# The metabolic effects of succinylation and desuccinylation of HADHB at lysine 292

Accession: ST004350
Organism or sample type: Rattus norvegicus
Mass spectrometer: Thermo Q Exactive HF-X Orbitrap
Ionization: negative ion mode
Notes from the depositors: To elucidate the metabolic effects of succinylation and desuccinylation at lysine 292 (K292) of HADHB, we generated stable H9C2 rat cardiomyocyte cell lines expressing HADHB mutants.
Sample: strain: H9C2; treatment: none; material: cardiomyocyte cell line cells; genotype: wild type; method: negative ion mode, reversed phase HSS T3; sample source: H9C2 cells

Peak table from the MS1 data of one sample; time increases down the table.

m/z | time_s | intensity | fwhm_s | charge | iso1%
335.2366 | 428 | 1.2e6 | 6 | - | -
817.5023 | 428 | 1.2e6 | 28 | - | -
321.1729 | 428 | 1.0e6 | 20 | - | -
372.9876 | 428 | 9.3e5 | 5 | - | -
377.0791 | 428 | 9.0e5 | 11 | - | -
406.9482 | 428 | 8.8e5 | 5 | - | -
183.0119 | 428 | 8.3e5 | 26 | - | -
404.9506 | 428 | 7.4e5 | 5 | - | -
370.9910 | 428 | 6.8e5 | 5 | - | -
197.0276 | 428 | 6.7e5 | 16 | - | -
743.1907 | 428 | 6.4e5 | 11 | - | -
315.2536 | 428 | 6.3e5 | 8 | - | -
408.9455 | 428 | 6.2e5 | 5 | - | -
80.9640 | 428 | 6.1e5 | 8 | - | -
645.1321 | 428 | 5.9e5 | 5 | - | -
77.7936 | 428 | 4.8e5 | 17 | - | -
411.2298 | 429 | 4.8e6 | 5 | - | -
225.1849 | 429 | 3.1e6 | 7 | - | -
271.2091 | 429 | 2.7e6 | 8 | - | -
775.5416 | 429 | 2.0e6 | 28 | - | -
388.1536 | 429 | 1.8e6 | 7 | - | -
413.2282 | 429 | 1.5e6 | 5 | - | -
760.5182 | 429 | 8.6e5 | 23 | - | -
382.9042 | 429 | 8.1e5 | 10 | - | -
84.9896 | 429 | 5.5e5 | 29 | - | -
409.2720 | 429 | 5.3e5 | 8 | - | -
79.9541 | 429 | 4.8e5 | 30 | - | -
107.0351 | 430 | 6.3e6 | 4 | - | -
131.0350 | 430 | 2.4e6 | 5 | - | -
795.5128 | 430 | 1.7e6 | 23 | - | -
821.5324 | 430 | 1.6e6 | 28 | - | -
90.0086 | 430 | 1.5e6 | 3 | - | -
341.2695 | 430 | 9.5e5 | 9 | - | -
171.0666 | 430 | 8.4e5 | 3 | - | -
384.9016 | 430 | 7.3e5 | 8 | - | -
81.2977 | 430 | 7.1e5 | 19 | - | -
384.1843 | 430 | 6.7e5 | 15 | - | -
446.9954 | 430 | 6.0e5 | 5 | - | -
147.0293 | 430 | 5.4e5 | 5 | - | -
440.3393 | 431 | 6.5e6 | 4 | 1 | 39
760.6443 | 431 | 3.0e6 | 3 | 1 | 53
415.2927 | 431 | 2.4e6 | 4 | - | -
416.2980 | 431 | 1.9e6 | 3 | - | -
425.3195 | 431 | 1.7e6 | 5 | - | -
573.0886 | 431 | 1.7e6 | 4 | 1 | 43
426.3249 | 431 | 1.4e6 | 4 | - | -
417.2881 | 431 | 1.1e6 | 3 | - | -
378.3084 | 431 | 1.1e6 | 3 | - | -
418.2978 | 431 | 1.0e6 | 12 | - | -
342.2651 | 431 | 7.1e5 | 4 | - | -
363.2404 | 431 | 5.5e5 | 5 | - | -
297.2781 | 431 | 6.3e6 | 6 | 1 | 21
299.2023 | 431 | 4.6e6 | 4 | - | -
417.1290 | 431 | 2.0e6 | 3 | - | -
466.3085 | 431 | 1.4e6 | 21 | - | -
226.1889 | 431 | 6.6e5 | 5 | - | -
721.4924 | 431 | 6.1e5 | 9 | - | -
885.5498 | 431 | 5.9e5 | 5 | - | -
94.8279 | 431 | 4.6e5 | 3 | - | -
480.3106 | 432 | 2.3e6 | 7 | 1 | 30
281.1219 | 432 | 1.2e6 | 2 | - | -
615.0985 | 432 | 1.1e6 | 10 | - | -
818.5068 | 432 | 6.1e5 | 12 | - | -
257.2110 | 433 | 1.5e6 | 7 | - | -
575.4808 | 433 | 6.6e5 | 10 | - | -
862.6910 | 433 | 5.6e5 | 8 | - | -
552.2723 | 433 | 5.4e5 | 5 | - | -
251.1280 | 433 | 4.8e5 | 3 | - | -
450.2996 | 434 | 8.5e5 | 11 | - | -
543.2932 | 434 | 6.5e6 | 5 | 1 | 38
355.1955 | 434 | 6.9e5 | 17 | - | -
526.0539 | 434 | 6.6e5 | 11 | - | -
361.2600 | 434 | 4.7e5 | 3 | - | -
214.1901 | 435 | 1.6e6 | 5 | - | -
275.2193 | 435 | 5.8e5 | 5 | - | -
394.9245 | 435 | 4.7e5 | 8 | - | -
572.4809 | 436 | 5.2e6 | 12 | 1 | 42
323.2955 | 436 | 2.6e6 | 5 | 1 | 18
596.5235 | 436 | 2.1e6 | 9 | 1 | 41
311.2597 | 436 | 2.0e6 | 8 | 1 | 15
599.4971 | 436 | 8.9e5 | 11 | - | -
346.2124 | 436 | 7.2e5 | 20 | - | -
368.2802 | 436 | 6.6e5 | 3 | - | -
430.8814 | 436 | 6.0e5 | 13 | - | -
433.1471 | 436 | 4.9e5 | 9 | - | -
271.2282 | 437 | 6.2e6 | 4 | 1 | 17
447.0638 | 437 | 6.0e6 | 8 | 1 | 43
225.0070 | 437 | 4.4e6 | 8 | - | -
421.2247 | 437 | 3.1e6 | 15 | 1 | 26
381.1960 | 437 | 2.7e6 | 3 | - | -
461.2891 | 437 | 1.7e6 | 4 | - | -
313.2752 | 437 | 1.1e6 | 5 | - | -
420.9647 | 437 | 1.1e6 | 6 | - | -
363.1845 | 437 | 9.7e5 | 4 | - | -
398.9177 | 437 | 9.4e5 | 11 | - | -
422.9609 | 437 | 8.7e5 | 9 | - | -
483.0398 | 437 | 8.7e5 | 8 | - | -
267.1960 | 437 | 8.0e5 | 5 | - | -
387.0024 | 437 | 6.6e5 | 5 | - | -
253.1805 | 437 | 4.9e5 | 6 | - | -
145.0504 | 437 | 5.6e6 | 3 | - | -
131.0351 | 437 | 3.4e6 | 3 | - | -
417.1704 | 437 | 2.1e6 | 3 | - | -
409.3116 | 437 | 1.8e6 | 5 | 1 | 34
356.2817 | 437 | 1.6e6 | 5 | - | -
134.0347 | 437 | 1.5e6 | 6 | - | -
669.1714 | 437 | 1.4e6 | 5 | 1 | 64
419.1687 | 437 | 1.0e6 | 4 | - | -
143.0344 | 437 | 5.8e5 | 9 | - | -
645.1321 | 437 | 5.5e5 | 3 | - | -
316.2112 | 437 | 4.5e5 | 8 | - | -
397.2249 | 438 | 5.5e6 | 7 | 1 | 18
525.0515 | 438 | 1.9e6 | 16 | - | -
536.5044 | 438 | 1.4e6 | 6 | 1 | 44
396.9199 | 438 | 8.2e5 | 11 | - | -
297.2256 | 438 | 7.7e5 | 8 | - | -
326.2124 | 438 | 5.7e5 | 11 | - | -
818.5948 | 438 | 5.5e5 | 8 | - | -
418.9681 | 438 | 5.1e5 | 8 | - | -
400.9132 | 438 | 4.9e5 | 9 | - | -
465.3053 | 439 | 4.3e6 | 18 | - | -
313.2368 | 439 | 2.6e6 | 4 | - | -
441.2516 | 439 | 2.3e6 | 8 | 1 | 20
371.2381 | 439 | 1.1e6 | 5 | - | -
417.1435 | 439 | 1.1e6 | 6 | - | -
344.2259 | 439 | 6.6e5 | 4 | - | -
387.2764 | 439 | 6.5e5 | 7 | - | -
412.9320 | 439 | 6.3e5 | 13 | - | -
450.0584 | 439 | 5.8e5 | 9 | - | -
527.0464 | 439 | 5.8e5 | 14 | - | -
434.9786 | 439 | 5.4e5 | 7 | - | -
434.8745 | 439 | 4.7e5 | 11 | - | -
369.1415 | 440 | 2.9e6 | 5 | 1 | 31
147.0838 | 440 | 1.7e6 | 5 | - | -
277.1818 | 440 | 1.4e6 | 6 | 1 | 25
766.5424 | 440 | 1.0e6 | 3 | - | -
226.0069 | 440 | 9.4e5 | 8 | - | -
341.1972 | 440 | 9.4e5 | 22 | - | -
410.9357 | 440 | 5.5e5 | 14 | - | -
393.3361 | 440 | 5.1e5 | 5 | - | -
792.5562 | 440 | 4.9e5 | 11 | - | -
282.1901 | 440 | 8.6e5 | 4 | - | -
507.0839 | 440 | 8.0e5 | 8 | - | -
440.2643 | 440 | 6.6e5 | 8 | - | -
692.4896 | 440 | 6.4e5 | 3 | - | -
485.0367 | 440 | 6.0e5 | 3 | - | -
277.2164 | 441 | 5.6e6 | 5 | 1 | 21
251.2006 | 441 | 2.0e6 | 5 | - | -
312.2534 | 441 | 2.0e6 | 5 | - | -
467.2140 | 441 | 7.9e5 | 5 | 1 | 48
387.2315 | 441 | 7.6e5 | 8 | - | -
363.2416 | 441 | 6.7e5 | 5 | - | -
593.4763 | 441 | 6.5e5 | 4 | - | -
432.8777 | 441 | 6.5e5 | 10 | - | -
556.3772 | 442 | 1.6e6 | 3 | - | -
510.2917 | 442 | 1.4e6 | 25 | - | -
489.2762 | 442 | 1.0e6 | 33 | 1 | 37
333.2086 | 442 | 9.1e5 | 12 | - | -
382.2967 | 442 | 7.6e5 | 5 | - | -
721.5028 | 442 | 4.8e5 | 10 | - | -
480.3104 | 443 | 4.4e6 | 11 | 1 | 27
335.1901 | 443 | 2.9e6 | 14 | 1 | 21
353.2172 | 443 | 1.3e6 | 13 | - | -
225.0611 | 443 | 1.0e6 | 4 | - | -
167.0367 | 443 | 6.7e5 | 3 | - | -
529.3073 | 443 | 5.2e5 | 7 | - | -
770.4997 | 443 | 4.5e5 | 8 | - | -
285.2427 | 443 | 2.4e6 | 4 | - | -
149.0087 | 443 | 1.6e6 | 4 | - | -
325.2731 | 443 | 1.3e6 | 13 | - | -
439.2604 | 443 | 1.2e6 | 4 | - | -
358.2971 | 443 | 1.1e6 | 3 | - | -
353.1733 | 443 | 1.1e6 | 11 | 1 | 24
334.2500 | 443 | 8.3e5 | 4 | - | -
171.1015 | 443 | 6.5e5 | 6 | - | -
166.0391 | 443 | 5.8e5 | 6 | - | -
413.2916 | 444 | 8.0e5 | 9 | - | -
339.2504 | 444 | 6.5e5 | 14 | - | -
507.0268 | 444 | 6.3e5 | 5 | - | -
586.0199 | 444 | 5.3e5 | 20 | - | -
509.2880 | 445 | 4.8e6 | 26 | - | -
338.2706 | 445 | 8.6e5 | 5 | - | -
361.2052 | 445 | 8.4e5 | 14 | - | -
487.1580 | 445 | 7.3e5 | 11 | - | -
275.2199 | 445 | 6.6e5 | 5 | - | -
841.5048 | 445 | 6.0e5 | 33 | - | -
377.0773 | 445 | 5.0e5 | 4 | - | -
675.0724 | 445 | 5.0e5 | 13 | - | -
388.2523 | 446 | 3.4e6 | 10 | 1 | 24
459.4336 | 446 | 2.5e6 | 3 | - | -
289.2355 | 446 | 1.7e6 | 5 | - | -
437.2623 | 446 | 1.5e6 | 4 | - | -
457.4203 | 446 | 1.3e6 | 3 | - | -
653.3009 | 446 | 1.3e6 | 20 | 1 | 42
335.1696 | 446 | 1.1e6 | 8 | - | -
505.1702 | 446 | 9.4e5 | 15 | - | -
349.2053 | 446 | 7.9e5 | 14 | - | -
526.0476 | 446 | 7.5e5 | 8 | - | -
255.1967 | 446 | 7.3e5 | 11 | - | -
608.4929 | 446 | 6.0e5 | 4 | - | -
424.9537 | 446 | 5.7e5 | 18 | 3 | 92
378.2136 | 446 | 5.4e5 | 10 | - | -
601.0528 | 446 | 5.3e5 | 13 | - | -
470.9329 | 446 | 4.8e5 | 8 | - | -
426.9478 | 446 | 4.6e5 | 11 | - | -
281.2106 | 446 | 1.2e6 | 4 | - | -
585.0159 | 446 | 1.2e6 | 15 | - | -
865.5011 | 446 | 8.8e5 | 5 | 1 | 63
599.2455 | 446 | 8.5e5 | 11 | - | -
326.2701 | 446 | 8.4e5 | 4 | - | -
287.2213 | 446 | 6.7e5 | 6 | - | -
635.2038 | 446 | 6.4e5 | 5 | - | -
357.0771 | 446 | 4.7e5 | 30 | - | -
351.1645 | 447 | 2.6e6 | 11 | 1 | 27
403.0134 | 447 | 9.1e5 | 5 | - | -
633.2069 | 447 | 7.7e5 | 5 | - | -
415.0337 | 447 | 6.3e5 | 11 | - | -
601.2506 | 447 | 5.5e5 | 11 | - | -
314.2512 | 447 | 4.6e5 | 8 | - | -
340.2027 | 448 | 5.8e6 | 23 | - | -
367.2299 | 448 | 2.4e6 | 18 | - | -
647.1078 | 448 | 1.0e6 | 5 | - | -
280.8135 | 448 | 8.4e5 | 5 | - | -
278.8162 | 448 | 6.7e5 | 3 | - | -
417.0315 | 448 | 6.1e5 | 11 | - | -
448.9949 | 448 | 5.8e5 | 9 | - | -
282.8097 | 448 | 5.6e5 | 5 | - | -
597.2506 | 448 | 5.0e5 | 11 | - | -
450.9928 | 448 | 4.5e5 | 17 | - | -
83.0240 | 449 | 2.8e6 | 5 | - | -
297.2792 | 449 | 1.8e6 | 5 | 1 | 19
309.2428 | 449 | 1.5e6 | 5 | - | -
409.1740 | 449 | 1.1e6 | 4 | - | -
649.1085 | 449 | 9.1e5 | 5 | - | -
265.2531 | 449 | 5.7e5 | 5 | - | -
444.9573 | 449 | 5.6e5 | 12 | - | -
465.9828 | 449 | 4.6e5 | 11 | - | -
145.0505 | 450 | 4.0e6 | 3 | - | -
131.0351 | 450 | 3.3e6 | 3 | - | -
130.0400 | 450 | 2.3e6 | 4 | - | -
157.0511 | 450 | 1.6e6 | 4 | - | -
118.0397 | 450 | 1.4e6 | 5 | - | -
120.0556 | 450 | 1.3e6 | 4 | - | -
92.0242 | 450 | 1.2e6 | 4 | - | -
147.0666 | 450 | 1.2e6 | 4 | - | -
186.0772 | 450 | 1.2e6 | 2 | - | -
385.2529 | 450 | 1.1e6 | 9 | 1 | 33
132.0555 | 450 | 1.1e6 | 5 | - | -
121.0506 | 450 | 1.1e6 | 4 | - | -
171.0666 | 450 | 1.1e6 | 3 | - | -
205.0730 | 450 | 9.5e5 | 2 | - | -
159.0669 | 450 | 8.9e5 | 3 | - | -
134.0348 | 450 | 6.3e5 | 4 | - | -
790.5483 | 450 | 6.0e5 | 10 | - | -
446.3756 | 450 | 5.4e5 | 8 | - | -
89.0234 | 450 | 6.5e6 | 11 | - | -
381.1954 | 450 | 1.1e6 | 4 | - | -
776.5609 | 450 | 8.8e5 | 8 | - | -
357.0126 | 450 | 7.1e5 | 17 | - | -
280.2639 | 450 | 6.2e5 | 4 | - | -
75.8072 | 450 | 5.6e5 | 3 | - | -
112.0506 | 450 | 5.5e5 | 3 | - | -
358.2426 | 451 | 6.4e6 | 5 | 1 | 23
381.2306 | 451 | 3.3e6 | 13 | 1 | 21
313.0786 | 451 | 2.6e6 | 8 | 1 | 29
296.2052 | 451 | 1.5e6 | 3 | 1 | 20
321.2077 | 451 | 1.4e6 | 18 | 1 | 21
363.1843 | 451 | 1.3e6 | 4 | 1 | 28
91.0208 | 451 | 1.1e6 | 7 | - | -
377.1812 | 451 | 8.7e5 | 11 | - | -
443.2240 | 451 | 8.0e5 | 5 | - | -
298.0471 | 451 | 6.6e5 | 9 | - | -
445.2194 | 451 | 5.7e5 | 4 | - | -
348.2279 | 451 | 5.5e5 | 23 | - | -
432.0519 | 451 | 4.8e5 | 17 | - | -
389.2172 | 451 | 4.5e5 | 7 | - | -
474.9253 | 452 | 7.1e5 | 14 | - | -
633.5067 | 452 | 7.0e5 | 5 | - | -
403.0089 | 453 | 2.2e6 | 11 | 1 | 20
409.0007 | 453 | 1.7e6 | 10 | - | -
436.9719 | 453 | 1.4e6 | 14 | - | -
355.2842 | 453 | 8.3e5 | 5 | - | -
472.9272 | 453 | 8.2e5 | 14 | - | -
405.0081 | 453 | 5.1e6 | 9 | 1 | 15
438.9684 | 453 | 3.3e6 | 13 | - | -
440.9647 | 453 | 3.0e6 | 13 | - | -
347.2246 | 453 | 2.4e6 | 24 | - | -
425.2585 | 453 | 1.8e6 | 8 | - | -
442.9593 | 453 | 1.5e6 | 16 | - | -
393.2137 | 453 | 8.7e5 | 11 | - | -
432.0253 | 453 | 5.9e5 | 10 | - | -
418.2122 | 453 | 4.8e5 | 13 | - | -
429.0487 | 454 | 6.0e6 | 9 | 1 | 19
427.0522 | 454 | 3.9e6 | 10 | 1 | 17
420.2424 | 454 | 5.4e5 | 14 | - | -
431.0973 | 454 | 5.2e5 | 21 | - | -
367.3585 | 454 | 4.9e5 | 8 | - | -
384.2580 | 455 | 2.0e6 | 5 | - | -
461.0127 | 455 | 1.5e6 | 12 | - | -
433.0458 | 455 | 1.3e6 | 10 | - | -
353.1986 | 456 | 4.8e6 | 6 | - | -
363.2219 | 456 | 3.2e6 | 11 | 1 | 26
463.0111 | 456 | 2.9e6 | 11 | 1 | 19
291.2327 | 456 | 2.4e6 | 4 | 1 | 26
417.2107 | 456 | 1.7e6 | 18 | - | -
467.0052 | 456 | 9.4e5 | 12 | - | -
659.5208 | 456 | 6.4e5 | 3 | - | -
325.2384 | 456 | 5.7e5 | 6 | - | -
441.9664 | 456 | 5.0e5 | 17 | - | -
439.3039 | 456 | 5.9e6 | 4 | 1 | 28
415.2611 | 456 | 3.2e6 | 4 | - | -
415.3065 | 456 | 1.2e6 | 3 | - | -
417.2576 | 456 | 8.8e5 | 4 | - | -
469.2829 | 456 | 8.7e5 | 8 | - | -
408.0064 | 456 | 5.6e5 | 15 | - | -
496.9705 | 456 | 5.2e5 | 10 | - | -
609.5100 | 457 | 1.2e6 | 6 | 1 | 51
406.2752 | 457 | 1.0e6 | 4 | - | -
397.2246 | 458 | 2.1e6 | 6 | 1 | 23
285.2429 | 458 | 1.7e6 | 7 | 1 | 23
295.2280 | 459 | 3.5e6 | 5 | 1 | 17
84.0081 | 459 | 2.7e6 | 3 | - | -
361.2420 | 459 | 2.5e6 | 22 | - | -
776.5528 | 459 | 1.1e6 | 34 | - | -
790.5378 | 459 | 9.1e5 | 5 | - | -
130.0861 | 459 | 5.9e5 | 6 | - | -
716.5250 | 459 | 5.4e5 | 8 | - | -
734.5129 | 459 | 4.7e5 | 4 | - | -
883.5305 | 459 | 4.6e5 | 5 | - | -
559.4902 | 459 | 4.2e6 | 4 | 1 | 42
571.4930 | 459 | 3.9e6 | 4 | 1 | 33
557.4774 | 459 | 1.3e6 | 4 | - | -
344.2432 | 459 | 1.1e6 | 7 | - | -
700.5244 | 459 | 1.0e6 | 6 | - | -
381.2492 | 459 | 8.4e5 | 14 | 1 | 31
335.2261 | 459 | 7.1e5 | 14 | - | -
767.5479 | 459 | 6.4e5 | 8 | - | -
593.3059 | 459 | 5.6e5 | 17 | - | -
311.2583 | 460 | 3.2e6 | 4 | 1 | 21
313.2753 | 460 | 1.5e6 | 5 | - | -
333.2289 | 460 | 1.1e6 | 4 | - | -
371.0443 | 460 | 6.1e5 | 8 | - | -
112.0505 | 460 | 5.9e5 | 6 | - | -
83.0240 | 461 | 3.8e6 | 4 | - | -
323.2581 | 461 | 3.3e6 | 5 | 1 | 26
279.2686 | 461 | 1.9e6 | 4 | - | -
354.3011 | 461 | 8.3e5 | 5 | - | -
419.0212 | 461 | 5.3e5 | 15 | - | -
537.4866 | 461 | 4.7e5 | 16 | - | -
221.1021 | 462 | 1.6e6 | 4 | - | -
356.2269 | 462 | 1.6e6 | 8 | 1 | 22
379.1984 | 462 | 1.3e6 | 11 | 1 | 29
283.2270 | 462 | 7.8e5 | 4 | - | -
581.1015 | 462 | 5.4e5 | 4 | - | -
523.0747 | 462 | 5.2e5 | 5 | - | -
299.0256 | 462 | 5.1e6 | 7 | 1 | 29
149.0088 | 462 | 4.1e6 | 5 | - | -
299.2576 | 462 | 3.5e6 | 5 | 1 | 18
399.2679 | 462 | 2.8e6 | 5 | 1 | 23
719.1482 | 462 | 2.1e6 | 5 | 1 | 70
166.0395 | 462 | 1.8e6 | 5 | - | -
167.0368 | 462 | 1.4e6 | 5 | - | -
521.0835 | 462 | 9.1e5 | 3 | - | -
225.0616 | 462 | 8.1e5 | 7 | - | -
271.2093 | 462 | 7.4e5 | 12 | - | -
391.2627 | 463 | 3.3e6 | 5 | 1 | 25
325.2734 | 463 | 3.2e6 | 5 | 1 | 17
375.1840 | 463 | 6.9e5 | 4 | - | -
339.3252 | 464 | 2.8e6 | 8 | 1 | 23
384.3118 | 464 | 1.5e6 | 5 | 1 | 28
341.2695 | 464 | 1.2e6 | 13 | - | -
310.2205 | 465 | 2.6e6 | 5 | 1 | 22
401.2458 | 465 | 5.1e5 | 11 | - | -
443.0645 | 465 | 5.0e5 | 12 | - | -
402.2998 | 465 | 7.0e5 | 3 | - | -
372.2562 | 465 | 6.3e5 | 7 | - | -
365.3413 | 466 | 2.7e6 | 8 | 1 | 33
335.1531 | 466 | 2.3e6 | 4 | 1 | 23
307.1207 | 466 | 2.2e6 | 4 | 1 | 25
114.0552 | 466 | 9.7e5 | 4 | - | -
233.1536 | 466 | 7.4e5 | 13 | - | -
375.2577 | 466 | 5.5e5 | 20 | - | -
380.3178 | 466 | 5.4e5 | 5 | - | -
89.0135 | 466 | 4.8e5 | 11 | - | -
387.1620 | 467 | 2.2e6 | 4 | 1 | 29
711.2912 | 467 | 1.4e6 | 3 | - | -
687.2484 | 467 | 1.1e6 | 5 | - | -
338.2074 | 467 | 4.8e5 | 7 | - | -
130.0400 | 468 | 5.0e6 | 9 | 1 | 9
133.0507 | 468 | 4.0e6 | 8 | - | -
92.0242 | 468 | 3.0e6 | 10 | - | -
91.0207 | 468 | 2.9e6 | 4 | - | -
186.0772 | 468 | 2.9e6 | 5 | - | -
171.0666 | 468 | 2.8e6 | 8 | - | -
124.0505 | 468 | 1.9e6 | 9 | - | -
314.0775 | 468 | 1.8e6 | 5 | - | -
225.0884 | 468 | 1.7e6 | 8 | - | -
91.0292 | 468 | 1.7e6 | 7 | - | -
107.0242 | 468 | 1.4e6 | 11 | - | -
315.0744 | 468 | 1.4e6 | 5 | - | -
